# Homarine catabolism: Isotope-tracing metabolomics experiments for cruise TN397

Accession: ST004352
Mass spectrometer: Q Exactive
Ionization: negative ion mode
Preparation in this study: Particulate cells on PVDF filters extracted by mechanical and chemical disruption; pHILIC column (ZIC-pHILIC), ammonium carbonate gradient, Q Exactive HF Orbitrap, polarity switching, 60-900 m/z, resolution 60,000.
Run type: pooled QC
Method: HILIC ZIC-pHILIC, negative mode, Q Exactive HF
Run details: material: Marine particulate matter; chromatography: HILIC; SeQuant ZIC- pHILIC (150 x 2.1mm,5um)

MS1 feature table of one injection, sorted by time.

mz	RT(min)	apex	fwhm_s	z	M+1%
306.0501	12.56	4.5e4	13	-	-
169.0976	12.56	3.7e4	22	-	-
171.1384	12.57	4.4e4	26	-	-
61.2216	12.59	4.4e4	7	-	-
180.9575	12.59	4.3e4	32	-	-
124.0670	12.59	4.2e4	25	-	-
90.0087	12.60	2.0e5	34	-	-
96.0444	12.62	3.7e4	13	-	-
98.9729	12.63	4.6e4	11	-	-
215.0095	12.65	4.6e4	20	-	-
154.0614	12.66	4.4e4	9	-	-
93.0003	12.66	3.8e4	7	-	-
171.0057	12.70	3.0e5	20	-	-
157.0113	12.70	5.7e4	19	-	-
91.0389	12.70	5.4e4	15	-	-
129.0184	12.71	8.2e4	16	-	-
134.0463	12.71	6.0e4	17	-	-
99.0077	12.73	6.4e4	14	-	-
205.0726	12.73	3.9e4	9	-	-
138.0664	12.74	2.0e5	33	-	-
239.1056	12.74	6.5e4	32	-	-
228.0888	12.74	6.3e4	33	-	-
147.0556	12.76	3.8e4	6	-	-
108.0556	12.77	1.5e5	20	-	-
61.9982	12.77	1.1e5	17	-	-
119.0604	12.77	8.3e4	44	-	-
188.0574	12.77	7.0e4	14	-	-
213.0887	12.77	6.6e4	13	-	-
211.0734	12.77	6.5e4	6	-	-
61.0431	12.77	5.5e4	6	-	-
158.0716	12.77	5.3e4	19	-	-
135.0190	12.77	5.2e4	21	-	-
99.0552	12.77	4.6e4	10	-	-
241.0846	12.77	4.6e4	7	-	-
199.0736	12.77	4.5e4	10	-	-
137.0541	12.77	4.0e4	7	-	-
109.0509	12.77	4.0e4	11	-	-
61.0012	12.79	3.3e5	6	-	-
193.0720	12.79	9.7e4	12	-	-
123.0302	12.79	5.0e4	10	-	-
